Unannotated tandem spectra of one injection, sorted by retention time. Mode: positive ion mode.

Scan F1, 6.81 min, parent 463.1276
223.0462:1000
225.0250:633
281.0383:537
299.0460:357
207.0136:335
297.0670:318
224.0527:267
371.0954:262
282.0356:233
419.2419:214
300.0670:184
355.0593:184
192.9813:153
226.0311:148
266.0100:141
283.0333:138
421.9471:138
461.2266:136
167.0330:134
249.9772:129
358.0096:124
411.0831:112
208.0120:107
248.9738:102
204.9131:99
111.0156:97
337.1542:97
361.0178:97

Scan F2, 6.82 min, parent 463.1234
297.0726:1000
223.0471:897
207.0131:408
281.0382:367
299.0521:367
355.0648:325
300.0543:300
225.0246:297
224.0489:264
266.0080:242
190.9818:203
266.9795:192
262.9089:169
357.0591:142
264.9996:139
282.0291:139
370.4047:139
425.0120:136
100.9973:122
222.9715:122
286.8208:122
426.2461:122
246.8364:114
284.9828:114
371.0869:114
393.1182:111
119.0610:108
167.0429:108

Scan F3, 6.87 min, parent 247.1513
124.0620:1000
212.1276:169
247.1526:128
203.1212:85
189.0956:79
125.0638:71
165.0912:49
148.0635:46
206.1220:45
176.0999:34
186.1102:33
228.9997:23
112.9424:21

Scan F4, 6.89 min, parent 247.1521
124.0613:1000
247.1535:210
125.0648:185
212.1274:97
165.0917:74
221.1324:53
206.1210:32
136.0588:32
230.1237:31
148.0628:28
124.0339:26
194.1109:26
81.9280:24
149.0665:24
173.0124:23
220.1960:22
189.0925:22

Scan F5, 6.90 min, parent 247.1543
124.0608:1000
247.1535:215
125.0630:102
203.1222:94
107.0325:89
212.1273:64
165.0913:63
148.0671:56
204.2178:47
185.1121:44
166.0935:38
130.8644:37
145.9371:37
84.0318:36
224.1407:36
229.1078:35
186.9575:34
213.1250:34
194.1149:33
206.1274:32
210.1392:32
149.0371:31
230.1074:29
134.9346:29
189.0945:29
203.0273:29
186.8151:28
232.1320:27

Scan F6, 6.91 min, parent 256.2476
256.2483:1000
145.9604:116
81.9951:93
83.0590:93
146.0575:91
140.8934:84
194.8195:84
238.1760:84
80.9171:78
198.9687:76
82.9495:74
124.9998:74
125.0615:72
138.8822:68
159.0944:68
172.9196:68
213.0252:68
186.9102:65
237.2291:63
76.9729:61
111.0833:59
174.9822:57
196.0219:57
199.0888:57
225.0832:57
221.1035:53
214.8446:51
239.1500:46

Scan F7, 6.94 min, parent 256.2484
256.2487:1000
88.0436:117
80.9162:89
177.0414:84
199.9698:65
212.9255:55
168.9533:54
127.0483:53
182.9905:53
236.1227:53
214.1457:51
153.0634:50
153.1033:48
149.1089:47
138.8837:46
181.1498:45
97.0707:43
153.0222:43
213.2014:43
106.0564:40
116.0825:39
123.0153:39
168.0907:39
204.9189:38
220.1279:38
226.9827:38
101.0308:37
206.1175:36

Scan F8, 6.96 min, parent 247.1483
124.0608:1000
247.1502:136
203.1211:127
148.0645:82
125.0671:47
189.1027:47
212.1264:47
156.9383:44
194.1110:33
80.9135:32
176.1087:31
189.0158:31
165.0910:28
204.1240:28
95.0562:23
206.1228:21
221.0476:21

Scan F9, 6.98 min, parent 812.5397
552.5342:1000
553.5362:506
550.5179:151
534.5154:133
554.5387:81
308.2856:74
266.2659:73
284.2818:63
510.2716:62
326.2909:60
532.5111:56
197.0668:55
99.9602:50
182.9688:50
304.1288:48
451.1138:48
375.2327:46
672.7715:46
810.5073:46
570.5446:44
198.9530:43
428.0130:43
542.6287:43
461.7518:41
254.0500:40
781.6236:40
328.2946:39
809.5637:39

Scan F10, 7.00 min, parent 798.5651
538.5160:1000
539.5205:570
798.5622:142
264.2569:85
326.2924:79
520.5043:77
517.6826:53
536.5109:53
540.5168:51
705.7803:51
310.2645:47
86.0670:44
286.2624:42
634.4664:42
538.4136:40
776.5724:39
568.7895:38
623.9418:38
127.9485:37
134.0746:37
292.2522:37
411.0963:37
245.0588:36
540.0087:36
400.8383:35
522.2502:35
541.5275:35
569.3092:35

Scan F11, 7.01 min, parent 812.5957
552.5336:1000
553.5369:470
809.5746:139
551.5221:93
550.5155:88
326.2910:75
306.2763:71
308.2808:71
264.2523:69
184.0538:60
554.5473:57
160.9983:53
178.0171:53
810.4480:53
398.1204:50
443.2190:50
494.7953:47
532.5027:46
552.7158:46
810.4987:46
523.3509:43
553.3624:43
775.0770:41
792.6877:41
146.9892:39
518.0348:39
798.2089:39
254.9167:38

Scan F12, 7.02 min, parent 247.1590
124.0608:1000
125.0697:125
148.0624:110
203.1306:90
165.0950:78
194.1091:56
206.1219:55
130.9782:53
102.9950:51
185.1112:44
221.1355:44
195.1105:43
109.0752:40
213.1319:40
98.9576:37
206.0954:36
243.0740:36
196.1086:33
202.0636:33
206.8012:31
118.8970:29
189.0872:29
199.0458:27
205.0659:26
137.1051:23

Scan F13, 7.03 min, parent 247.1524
124.0610:1000
165.0908:105
203.1210:104
247.1541:97
148.0635:90
176.1035:74
125.0685:67
206.1201:61
126.0655:60
221.1335:51
130.9792:46
185.1073:44
207.1275:42
228.2221:41
160.9638:40
212.1312:36
148.9862:32
226.0849:31
189.0956:30
172.9298:28
107.0314:25

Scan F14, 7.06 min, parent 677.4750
538.5181:1000
677.4802:482
539.5175:167
541.5078:141
578.3910:138
607.2604:136
675.5870:136
330.9096:122
454.9760:119
642.3312:110
122.0783:107
270.0695:107
534.2444:107
139.9884:105
345.0556:98
494.8639:93
653.3998:93
296.1075:91
637.5062:88
656.2934:86
308.2799:84
328.8036:84
209.0582:81
450.1528:81
598.0161:81
177.1425:76
230.8271:76
609.3453:76

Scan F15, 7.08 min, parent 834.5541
834.5435:1000
348.2766:423
575.5191:330
283.0094:314
574.5229:272
610.9283:224
832.5361:192
576.5171:154
334.3108:147
503.0783:125
670.4240:125
299.8541:119
355.1959:119
400.3924:115
526.6609:112
298.9614:109
388.1025:109
613.0968:109
746.9095:109
406.1987:106
572.5221:103
640.7309:99
725.9973:99
534.5284:96
712.3666:96
825.8796:96
523.3102:93
163.1306:90

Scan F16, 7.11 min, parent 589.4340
425.7489:1000
587.2932:824
352.2482:757
263.1328:689
372.9156:676
165.0146:568
228.8966:554
579.8232:541
435.2232:527
492.8821:527
467.9787:514
518.6295:500
249.0905:473
518.7571:473
112.9659:460
262.8345:446
335.0781:446
543.2931:446
552.3446:446
271.0970:433
455.1372:433
293.8544:419
587.5286:419
453.2359:406
475.1248:406
477.1603:406
569.4001:406
198.0606:378

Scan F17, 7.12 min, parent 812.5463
552.5348:1000
553.5399:506
554.5382:166
535.5280:95
551.5212:68
313.2598:65
284.2844:60
534.5063:53
552.3936:51
550.5198:50
516.5020:43
184.0551:42
419.0074:40
552.2410:39
145.0371:37
139.0583:33
685.6725:33
310.2957:31
97.0384:30
543.0500:30
142.0985:28
338.6514:28
101.0366:27
124.0481:27
330.7436:27
347.1942:27
445.0224:27
555.5558:26

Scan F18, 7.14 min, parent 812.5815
552.5330:1000
553.5361:280
554.5361:105
550.5130:90
534.5210:67
326.2971:61
327.2950:59
812.5748:55
284.2811:37
264.2529:32
482.2740:29
548.4860:29
271.1107:28
272.1003:27
351.0362:27
450.1870:26
328.0564:26
333.2276:26
476.0400:24
685.8043:24
173.0064:23
191.0858:23
472.9371:23
455.0040:22
278.9116:22
351.1754:22
663.3925:22
810.5812:22

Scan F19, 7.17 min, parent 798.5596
538.5157:1000
539.5215:285
540.5267:119
520.5102:74
326.2977:73
308.2804:61
536.5068:57
636.4943:54
244.8848:46
263.1276:46
556.5256:46
656.4139:43
97.0344:42
537.5096:42
217.0975:41
579.7807:40
268.8668:36
385.2273:35
170.0610:33
390.2445:33
521.5141:33
540.4700:33
764.4538:33
294.2641:32
303.9308:31
507.8054:31
577.3441:31
199.9888:30

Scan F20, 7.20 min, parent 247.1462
124.0613:1000
125.0626:107
165.0929:101
205.0832:40
230.1169:38
189.0945:35
148.0633:30
244.1048:30
183.0248:28
107.0307:26
115.0535:24
163.0439:24
223.0645:21
149.0655:20
219.8827:20

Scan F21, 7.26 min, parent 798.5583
538.5177:1000
539.5242:361
798.5588:171
326.2920:87
313.2854:83
540.5268:75
266.2727:66
520.4990:65
536.5037:64
683.6859:55
505.4570:52
240.2544:50
281.2212:44
778.6005:43
537.5171:42
694.9615:42
240.9847:41
780.5253:41
168.0785:39
655.8789:38
712.9722:38
723.4562:38
253.1801:37
407.1755:37
512.0176:37
669.0502:37
218.1162:36
323.1511:36

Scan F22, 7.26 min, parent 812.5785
552.5333:1000
553.5353:540
554.5391:164
812.5675:124
550.5086:77
551.5285:74
505.0462:53
252.2568:45
326.3008:45
516.5055:43
308.2866:42
535.5154:41
290.2719:36
95.0594:35
178.9158:35
378.2716:35
457.2973:34
309.2860:33
764.8904:33
799.5649:33
735.5152:32
227.1340:32
697.4243:32
123.0917:30
490.7921:30
548.5068:30
333.1625:29
514.1802:29

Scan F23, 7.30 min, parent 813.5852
552.5347:1000
553.5335:475
554.5403:176
550.5202:119
534.5228:98
813.5751:66
266.2713:65
308.2836:65
553.4864:50
795.5438:43
811.5164:40
226.1094:38
570.5548:37
786.9666:37
307.2729:34
327.3236:33
326.2942:32
227.8943:31
552.8140:31
572.9767:30
215.0547:29
296.1007:29
519.2846:29
481.3114:28
695.7242:28
774.4859:28
264.2513:27
535.5136:27

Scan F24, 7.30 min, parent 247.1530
124.0613:1000
247.1539:172
212.1278:114
206.1219:79
148.0630:64
203.1204:56
125.0642:52
165.0921:37
194.1111:34
107.0320:32
141.9807:30
83.0306:26
123.0542:25
189.0956:25
200.1058:25
207.0937:25
207.0423:24
126.0244:23
180.1007:23
206.9553:22
210.9885:20

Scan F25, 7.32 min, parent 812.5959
552.5329:1000
553.5329:468
326.2939:131
812.5878:86
554.5247:82
550.5219:79
551.5247:66
266.2739:65
534.5271:64
448.0632:59
533.6456:59
810.5537:52
526.2515:51
308.2794:47
552.9750:46
341.3189:45
559.1288:44
309.2849:41
183.9714:40
254.0647:40
297.1152:40
353.0782:38
306.2670:37
675.0699:37
254.2681:36
458.7256:36
238.2391:35
307.2747:35

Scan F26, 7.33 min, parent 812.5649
552.5309:1000
553.5396:488
812.5585:186
550.5114:104
326.2946:95
193.1048:78
810.5472:69
554.5360:68
810.8477:57
305.1342:55
308.2716:54
266.2749:50
235.1536:47
570.5577:47
510.8013:46
809.5072:46
285.2846:45
559.3857:44
716.7319:43
140.8826:42
265.2582:42
324.2782:42
763.8329:42
124.0946:41
520.2969:41
284.2812:40
534.5206:39
113.9397:38

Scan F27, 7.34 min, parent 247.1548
124.0613:1000
148.0639:102
247.1523:101
212.1286:90
100.9457:53
125.0620:52
165.0897:52
221.1335:52
203.1268:46
221.0947:42
151.0514:34
154.0617:32
213.0181:31
194.1139:29
206.1237:29
205.0703:28
150.0123:26
125.9768:25
85.0696:24
219.0564:24
176.9717:23
205.0400:23
225.0838:23
107.0327:23
162.0310:23
112.0917:22
125.9134:21

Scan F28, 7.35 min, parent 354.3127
331.2934:1000
313.2796:422
332.2989:286
280.0256:154
296.2848:127
94.9886:124
147.0640:119
80.9246:114
129.0486:114
344.2803:114
297.1087:105
307.0276:105
125.0699:103
126.1094:103
191.0906:103
97.0807:100
120.8559:100
142.8855:100
287.1150:100
337.8867:100
354.3130:100
95.0545:97
281.1627:97
74.9930:92
77.9751:92
127.0679:92
78.9902:89
209.0601:89

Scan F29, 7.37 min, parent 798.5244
538.5211:1000
539.5233:443
540.5301:117
520.5023:102
217.1026:57
537.5096:56
536.5010:54
326.2956:49
541.5187:49
468.3169:47
480.2844:42
458.7802:41
128.9301:40
305.0214:40
656.9241:39
295.2661:39
614.3871:37
485.4856:36
148.9619:35
152.1367:34
252.2622:34
216.8530:33
264.2560:33
269.2533:33
500.3053:33
248.0825:32
158.9365:31
214.9721:31

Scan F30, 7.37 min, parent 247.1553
124.0619:1000
247.1514:166
148.0639:158
212.1272:87
185.1088:86
125.0676:63
222.1307:43
190.1047:38
203.2075:35
203.1239:34
165.0959:32
193.0213:32
230.1322:28
149.0636:28
204.9110:24

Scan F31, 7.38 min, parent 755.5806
313.2622:1000
454.2851:875
444.8035:400
255.1965:394
314.2699:377
752.5839:343
694.5837:337
204.0683:332
256.1943:314
696.6050:314
326.2350:309
163.0522:292
142.0097:286
422.2508:286
662.5497:274
159.0951:269
691.9000:269
736.6054:257
131.0596:246
254.0932:240
319.9744:240
121.0391:229
201.1400:229
294.8214:223
314.2264:223
676.5778:223
83.0528:217
250.0859:217

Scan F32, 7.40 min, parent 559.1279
559.1287:1000
440.1259:82
136.0639:67
227.8647:61
264.2631:61
384.2107:61
95.0547:59
521.3758:59
312.9724:58
371.1610:55
177.0676:53
120.9333:52
255.0972:50
497.3295:50
121.0761:49
305.1622:47
383.1636:47
82.9142:46
376.0618:46
437.1685:46
509.1852:46
159.0584:44
373.1898:44
384.9502:44
183.0332:43
195.1030:43
468.1206:43
556.2720:43

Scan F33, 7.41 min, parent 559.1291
559.1317:1000
301.2015:67
139.0535:60
323.1270:60
113.1047:56
513.7414:53
445.2489:49
324.9449:48
157.9632:47
316.0996:47
128.9276:45
557.2808:45
223.0799:44
476.0474:44
212.8210:41
242.9845:41
477.9901:41
385.0513:40
237.0993:37
372.7293:37
424.1777:37
481.2819:37
501.2751:37
267.0132:34
464.6999:34
423.9371:31
480.8004:31
556.4001:31

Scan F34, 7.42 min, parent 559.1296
559.1283:1000
301.2011:62
357.0664:47
373.0992:37
374.0851:35
188.9297:31
175.0874:31
431.1545:31
126.0660:30
517.1691:30
133.0739:26
207.0101:26
223.0463:25
539.4216:25
235.9534:24
240.7393:24
282.0247:24
80.9164:23
249.1533:23
296.9560:23
557.2889:23
225.0404:22
238.9104:22
292.0553:22
419.1792:22
99.0164:22
281.0292:21
99.0902:20

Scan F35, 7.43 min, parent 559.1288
559.1302:1000
301.2030:58
373.0892:34
283.0349:20
331.1906:16
184.9683:13
224.0468:12
556.2405:12
300.0463:11
178.1034:11
303.0477:11
374.1048:11
555.6046:11
557.2655:11
424.8840:10
288.9139:10
129.0658:10
457.2338:9
557.3555:9
119.0573:9
196.8506:9
207.0171:9
228.0019:9
520.0049:9
400.6775:9
556.4591:9
301.7313:8
322.1356:8

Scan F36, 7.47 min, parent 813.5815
552.5345:1000
553.5417:653
550.5248:136
284.2819:107
554.5441:93
266.2775:74
326.3213:67
534.5248:60
811.4859:54
555.5297:52
167.9568:50
451.1586:50
552.2160:48
280.9961:45
486.9996:43
551.5198:42
184.0470:40
284.8237:40
357.2322:40
444.1064:40
496.3050:40
811.4537:40
264.2667:39
281.0321:39
531.4996:39
656.4830:39
810.5705:39
307.0833:38

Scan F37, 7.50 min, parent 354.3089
331.2911:1000
332.2894:422
313.2863:250
97.0697:219
131.0635:214
314.2835:175
295.2828:131
295.1738:128
217.1853:122
281.0807:117
291.1504:117
95.9875:111
141.0657:111
148.9189:111
129.0504:108
184.9332:108
299.0498:106
198.1567:100
265.0186:100
350.3152:97
142.9108:94
231.1949:94
293.1361:89
293.1596:89
296.1568:89
326.0559:89
313.0947:86
101.0127:83

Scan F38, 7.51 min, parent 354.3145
331.2926:1000
354.3099:816
332.2934:282
99.0337:242
82.9131:196
295.2702:196
253.2221:190
76.9736:169
186.0060:144
96.0584:135
326.0547:126
115.0302:120
315.2866:120
141.0550:117
269.0903:114
74.9939:110
105.0244:110
256.2457:110
167.0448:107
193.1795:107
239.0127:107
295.1038:107
333.2920:104
147.0628:101
257.1359:101
101.0135:98
173.0588:98
295.1771:92

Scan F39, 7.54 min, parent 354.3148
331.2914:1000
313.2864:468
354.3110:397
295.2696:253
74.9939:232
165.1436:177
83.0168:162
173.1169:147
113.0510:144
76.9727:138
153.0681:135
314.2887:129
99.0322:126
267.1092:124
101.0117:121
208.1935:121
257.2127:121
269.1138:115
129.0543:109
300.0734:109
289.9290:103
346.1607:103
271.0032:97
351.8659:97
220.0961:94
191.1587:91
222.1025:91
233.2104:91

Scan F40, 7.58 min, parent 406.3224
406.3196:1000
251.1122:97
387.1050:97
182.0661:94
107.9462:92
257.2338:88
163.0373:78
351.1491:76
360.3151:74
364.8558:74
386.1380:74
200.9271:71
249.1019:71
137.0548:65
233.0991:65
206.0870:62
361.3127:58
347.1382:48

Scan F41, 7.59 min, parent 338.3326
338.3322:1000
123.0166:134
97.0733:132
242.8298:97
322.3103:86
109.0740:84
296.2832:81
170.1348:80
156.1233:76
121.0706:73
128.0820:73
137.1067:70
151.1304:70
83.0555:68
254.2427:64
297.1579:64
107.9398:62
223.0977:62
123.0538:61
132.9436:61
81.9951:60
125.0699:58
183.1637:57
321.3107:55
195.1574:54
209.0602:54
279.1417:52
142.1038:51

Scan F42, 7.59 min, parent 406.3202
406.3234:1000
360.3136:135
269.2356:106
80.9091:97
361.2341:97
137.0742:88
255.8838:88
382.9720:86
289.9120:75
349.1969:71
289.1696:66
193.0653:64
280.1397:64
197.1118:60
82.9130:53
235.0487:53
269.1176:53
258.8314:49
291.1498:46
307.0931:40

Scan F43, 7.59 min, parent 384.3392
338.3316:1000
339.3335:266
85.0696:89
193.0343:89
165.0021:74
125.1041:72
365.3034:72
80.9177:71
226.0366:69
197.0421:67
212.9859:67
114.0663:65
121.0733:63
85.0365:62
382.2672:62
313.1919:60
320.2248:60
124.9926:58
141.0229:58
167.0119:58
321.3066:58
205.1777:56
382.1858:54
340.9563:53
111.0518:51
340.0199:51
347.1375:51
140.1275:49

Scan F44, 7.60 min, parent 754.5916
313.2618:1000
694.5692:765
255.2013:725
173.1131:686
147.0940:497
695.5842:497
696.6075:431
256.1970:425
454.2901:418
145.0803:373
179.1057:366
178.1016:360
635.3314:346
176.0601:340
539.4830:301
125.0007:294
151.0735:288
363.2546:288
365.1286:281
613.7294:275
394.3046:255
119.0575:248
395.3128:248
234.0816:242
313.1122:242
121.0372:235
230.8232:235
676.5739:229

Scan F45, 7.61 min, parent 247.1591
124.0608:1000
125.0637:101
148.0646:67
189.0916:52
176.1040:46
149.0668:37
206.1298:31
203.1183:27
130.9646:23
212.1219:23
192.0837:21
165.0950:20
180.0951:20

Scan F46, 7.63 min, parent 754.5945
754.6024:1000
696.5900:465
313.2699:430
694.5735:368
255.1966:306
736.5757:283
647.5419:240
697.6069:229
455.2981:217
197.1141:213
695.5989:213
159.0941:194
678.5845:190
145.0877:186
236.9156:186
161.1084:182
162.1129:178
257.2100:178
186.1176:174
216.9057:171
233.0941:163
693.8099:159
733.3401:159
81.0368:155
750.0770:155
120.0524:151
195.9337:151
725.3558:151

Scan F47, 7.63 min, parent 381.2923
381.2903:1000
338.3301:109
152.0177:107
353.8436:100
156.9306:90
158.0003:90
379.1855:85
181.0761:79
242.9093:79
123.0921:77
285.1301:77
361.9129:77
209.0607:75
262.0624:73
321.1513:73
366.3419:72
196.0817:66
327.2324:66
111.0901:64
213.0905:62
121.0747:60
139.0527:60
179.0492:60
270.1665:60
237.0868:58
323.1466:58
126.0648:56
320.1037:56

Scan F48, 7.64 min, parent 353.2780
331.2927:1000
313.2812:654
332.2946:305
101.0130:242
351.1331:236
97.0717:199
74.9935:196
322.2406:176
349.3045:167
85.0762:158
163.0546:156
117.0486:138
351.1772:127
76.9921:115
193.1743:112
214.1630:112
221.1393:112
87.0315:107
209.0597:104
89.0100:101
109.0181:101
129.0507:101
131.0685:101
138.0363:101
191.0874:101
237.0933:101
225.1668:98
261.2201:98

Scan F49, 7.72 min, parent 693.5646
552.5358:1000
553.5380:442
524.4963:437
693.5647:428
264.2542:217
607.8698:146
279.2132:140
184.0568:135
690.4650:135
643.9956:129
85.0701:126
113.0630:124
250.2374:115
534.5235:115
463.0314:110
489.3212:110
249.2447:107
231.1970:104
83.0536:102
553.4128:102
414.3319:96
130.0087:93
351.1901:93
314.7560:91
265.2728:88
327.3071:88
554.3748:88
690.3927:88

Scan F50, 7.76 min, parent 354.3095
354.3068:1000
331.2923:717
313.2793:653
332.2955:410
113.0510:334
99.0318:313
74.9930:258
295.2721:216
129.0471:213
352.1302:213
117.0478:201
101.0185:182
314.2868:149
352.1824:143
85.0706:140
167.0516:140
295.1046:137
123.0539:128
76.9729:125
235.1381:125
113.0141:122
297.2656:122
319.2415:122
181.1178:119
121.0405:115
131.0638:112
331.8685:106
115.0331:103

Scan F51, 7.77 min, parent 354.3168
331.2903:1000
313.2822:498
332.2957:336
113.0495:256
314.2859:183
99.0354:172
131.0609:153
299.9997:126
349.2992:109
127.0687:105
176.0987:99
101.0134:97
296.2794:95
128.0719:92
145.9993:92
352.2076:92
278.0663:90
111.0513:84
167.1640:84
295.2671:84
102.0099:82
117.0462:82
133.0667:82
208.0955:82
109.0018:80
181.1071:80
83.0492:78
97.0694:78

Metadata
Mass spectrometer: maXis
Sample: run type: blank
Study: 20200205 FecalKit LCMS Evaluation
Accession: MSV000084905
